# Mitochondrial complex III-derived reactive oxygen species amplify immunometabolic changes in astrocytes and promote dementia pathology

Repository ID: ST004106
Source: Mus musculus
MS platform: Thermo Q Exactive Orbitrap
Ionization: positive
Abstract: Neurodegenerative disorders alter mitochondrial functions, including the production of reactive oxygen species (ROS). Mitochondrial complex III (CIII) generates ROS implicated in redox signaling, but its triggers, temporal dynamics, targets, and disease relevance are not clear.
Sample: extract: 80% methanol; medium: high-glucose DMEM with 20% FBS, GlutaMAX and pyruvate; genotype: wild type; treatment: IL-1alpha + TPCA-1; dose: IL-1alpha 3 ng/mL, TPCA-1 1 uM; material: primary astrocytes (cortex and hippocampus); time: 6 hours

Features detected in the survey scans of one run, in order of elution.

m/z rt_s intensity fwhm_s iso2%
811.728 757 4.4e4 37 -
137.082 757 3.9e4 200 -
205.154 757 3.3e4 23 -
531.863 758 1.1e5 42 -
382.959 758 4.9e4 15 -
284.087 758 4.1e4 21 -
224.031 758 4.0e4 15 -
206.066 758 3.6e4 24 -
242.042 758 3.2e4 10 -
109.028 759 8.4e4 16 -
637.825 759 8.4e4 33 -
284.052 759 5.1e4 18 -
718.706 759 3.1e4 22 -
278.063 761 1.5e5 21 -
441.110 761 8.0e4 12 -
207.005 761 6.3e4 13 -
263.052 761 5.6e4 13 -
118.082 761 4.9e4 27 -
480.936 761 4.6e4 20 -
183.076 761 3.3e4 26 -
440.839 761 3.2e4 23 -
994.305 762 4.9e4 19 -
828.424 762 3.2e4 11 -
306.075 762 2.9e4 18 -
175.144 763 3.4e5 18 -
307.083 763 3.1e4 21 -
562.154 764 1.4e5 16 -
305.134 764 5.8e4 20 -
225.015 764 4.4e4 18 -
680.721 764 3.3e4 27 -
169.097 764 3.0e4 16 -
306.118 766 1.0e5 14 -
654.767 766 8.6e4 44 -
454.815 766 8.0e4 45 -
145.097 766 6.3e4 37 -
323.078 766 5.8e4 31 -
706.982 766 4.6e4 11 -
333.086 766 4.5e4 83 -
283.018 767 2.3e5 21 -
313.111 767 1.1e5 14 -
